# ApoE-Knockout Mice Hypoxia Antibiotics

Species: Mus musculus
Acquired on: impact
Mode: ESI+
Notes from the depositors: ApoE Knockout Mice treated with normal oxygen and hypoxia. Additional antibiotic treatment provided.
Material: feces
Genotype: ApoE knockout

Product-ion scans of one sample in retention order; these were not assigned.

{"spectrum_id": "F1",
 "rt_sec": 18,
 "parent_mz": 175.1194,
 "mz": [84.0789, 95.0567, 96.0340, 99.0946, 100.0737, 102.9423, 107.0592, 113.0058, 113.0681, 114.0583, 114.0753, 116.0696, 116.1092, 120.9543, 122.9466, 126.0690, 131.0179, 137.0324, 137.0860, 138.0881, 138.9639, 139.9642, 149.0265, 150.0341, 156.9753, 158.9720, 160.0479, 160.0857],
 "rel": [22, 18, 25, 20, 23, 59, 17, 22, 20, 19, 20, 18, 16, 48, 18, 18, 30, 19, 17, 18, 100, 43, 19, 17, 55, 17, 17, 17]}

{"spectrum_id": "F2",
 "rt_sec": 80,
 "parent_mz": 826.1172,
 "mz": [98.1040, 118.0636, 146.0576, 147.0623, 159.0920, 166.0949, 168.0744, 188.0714, 189.0710, 201.1146, 205.0970, 228.0946, 258.1270, 268.9171, 290.0941, 333.6942, 358.1801, 397.1849, 430.0975, 468.1857, 483.9312, 567.2238, 596.4991, 619.0566, 622.0288, 623.0324, 624.0375, 645.2865],
 "rel": [4, 5, 7, 4, 5, 5, 4, 62, 8, 4, 13, 4, 4, 4, 4, 4, 4, 4, 4, 4, 5, 4, 5, 4, 100, 23, 5, 4]}

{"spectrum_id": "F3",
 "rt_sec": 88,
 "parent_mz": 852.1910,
 "mz": [116.0679, 132.1042, 139.0704, 147.1068, 185.1669, 206.1043, 229.1555, 230.1603, 231.1697, 232.1714, 258.1302, 265.1067, 288.1134, 294.7355, 304.1322, 407.0522, 439.5402, 449.5454, 454.0490, 467.5224, 472.0977, 539.9977, 548.7986, 607.0851, 622.0302, 623.0207, 690.8787, 848.3397],
 "rel": [9, 15, 8, 8, 10, 8, 51, 11, 93, 8, 8, 9, 8, 8, 8, 8, 8, 10, 9, 8, 8, 12, 8, 8, 100, 12, 8, 8]}

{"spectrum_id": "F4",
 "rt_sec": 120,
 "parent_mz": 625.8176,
 "mz": [120.0798, 136.0766, 159.0935, 183.1490, 187.1443, 201.1233, 215.1396, 216.1005, 217.1378, 229.1531, 235.1073, 261.1230, 329.9498, 393.9711, 394.9751, 413.9742, 414.9790, 415.9724, 475.9926, 477.9876, 478.9911, 540.0041, 541.0103, 542.0103, 559.0223, 622.0298, 623.0299, 624.0331],
 "rel": [7, 3, 3, 3, 6, 4, 5, 3, 4, 4, 5, 3, 3, 4, 4, 4, 4, 4, 5, 5, 3, 10, 13, 3, 4, 31, 100, 25]}

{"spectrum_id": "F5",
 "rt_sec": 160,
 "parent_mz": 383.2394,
 "mz": [81.0695, 85.0265, 86.0321, 102.0563, 119.0871, 127.0749, 131.0829, 135.0418, 136.1108, 147.0464, 151.1141, 155.0092, 157.1003, 158.0838, 159.0878, 165.1233, 191.0708, 191.1204, 209.1026, 216.0503, 216.1387, 226.0914, 229.1273, 264.1445, 342.1759, 348.2883, 366.2817, 383.2390],
 "rel": [14, 7, 6, 5, 8, 6, 9, 6, 6, 5, 6, 6, 8, 7, 7, 6, 6, 9, 8, 6, 6, 10, 6, 6, 6, 6, 6, 100]}

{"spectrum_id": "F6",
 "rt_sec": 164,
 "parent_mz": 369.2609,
 "mz": [79.0568, 110.0691, 111.0414, 114.0633, 123.0927, 130.0846, 135.0811, 135.1158, 136.0735, 138.0669, 143.0912, 147.0801, 155.0860, 167.0740, 173.1322, 178.0518, 183.1498, 203.1472, 214.1372, 229.0277, 253.1630, 259.1376, 265.9567, 303.1118, 327.1638, 334.3138, 351.1594, 369.2598],
 "rel": [10, 8, 9, 10, 7, 10, 18, 7, 7, 8, 8, 7, 7, 9, 9, 7, 8, 10, 8, 8, 8, 9, 9, 8, 9, 9, 9, 100]}

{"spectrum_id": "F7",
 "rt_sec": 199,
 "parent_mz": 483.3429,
 "mz": [86.0981, 93.0718, 95.0868, 98.9828, 104.1068, 105.1109, 109.1003, 121.1033, 125.0001, 140.0688, 155.0103, 163.0173, 166.0632, 173.0200, 181.0260, 184.0269, 184.0736, 185.0776, 237.2186, 238.2289, 247.0574, 258.1111, 299.2556, 300.2643, 311.2574, 312.2601, 481.3187, 483.3430],
 "rel": [2, 2, 2, 6, 18, 6, 3, 2, 10, 3, 10, 3, 3, 6, 3, 3, 100, 8, 5, 2, 4, 6, 3, 3, 42, 11, 2, 85]}

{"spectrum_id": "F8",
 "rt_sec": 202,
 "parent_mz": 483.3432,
 "mz": [79.0481, 86.0949, 95.0627, 95.0869, 98.9854, 99.0432, 104.1086, 105.1087, 121.1001, 125.0011, 149.0983, 150.1371, 155.0074, 164.1043, 171.1269, 173.0226, 178.0175, 184.0745, 189.1599, 201.1288, 299.1313, 311.2575, 312.2616, 375.2751, 389.2284, 405.2709, 481.3235, 483.3452],
 "rel": [8, 8, 8, 8, 17, 9, 23, 7, 7, 13, 12, 8, 12, 8, 8, 13, 8, 42, 8, 8, 7, 24, 11, 7, 12, 7, 14, 100]}

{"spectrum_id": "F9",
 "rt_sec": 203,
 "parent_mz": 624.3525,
 "mz": [331.9554, 393.9708, 413.9756, 415.9717, 455.9873, 475.9937, 477.9895, 540.0059, 541.0087, 558.0146, 622.0289],
 "rel": [3, 3, 2, 2, 3, 4, 6, 16, 3, 6, 100]}

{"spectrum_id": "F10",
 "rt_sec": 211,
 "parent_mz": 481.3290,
 "mz": [86.0949, 102.0624, 125.0013, 135.0858, 135.1229, 137.1326, 145.1017, 147.1151, 149.0944, 165.1646, 182.0279, 201.1598, 207.1462, 211.2100, 215.9947, 230.1624, 245.9937, 251.0305, 253.0935, 272.1450, 308.2883, 309.2854, 311.3107, 393.1906, 441.2274, 463.3206, 479.2917, 481.3264],
 "rel": [4, 4, 4, 4, 4, 4, 3, 4, 6, 4, 3, 5, 4, 3, 4, 5, 4, 4, 4, 4, 5, 3, 4, 5, 6, 6, 4, 100]}

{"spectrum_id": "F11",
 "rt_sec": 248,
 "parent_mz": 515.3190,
 "mz": [131.0681, 133.1073, 143.0890, 173.1334, 175.1516, 177.0808, 185.0450, 189.1654, 205.9843, 216.1471, 219.1820, 231.0456, 266.1487, 276.1425, 287.2522, 317.2062, 321.1160, 359.2251, 378.2597, 437.3512, 459.2959, 459.3335, 491.2616, 500.3114, 507.0599, 512.3245, 513.3375, 515.3172],
 "rel": [3, 3, 6, 3, 3, 3, 6, 3, 3, 3, 3, 3, 3, 3, 3, 3, 3, 3, 3, 3, 3, 3, 3, 4, 3, 3, 4, 100]}

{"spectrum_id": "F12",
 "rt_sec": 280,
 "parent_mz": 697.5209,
 "mz": [84.0834, 125.0025, 125.0581, 144.0667, 153.9894, 156.1817, 173.1281, 175.0777, 177.1072, 184.0747, 186.0857, 188.0659, 198.9684, 246.0093, 281.2223, 282.2786, 293.1845, 303.1917, 317.1705, 371.2150, 371.2506, 372.2310, 390.1913, 442.2747, 453.6883, 480.2845, 665.3763, 697.5208],
 "rel": [3, 3, 3, 3, 2, 3, 3, 2, 2, 2, 3, 2, 2, 2, 2, 2, 1, 2, 2, 5, 4, 2, 2, 2, 3, 4, 4, 100]}
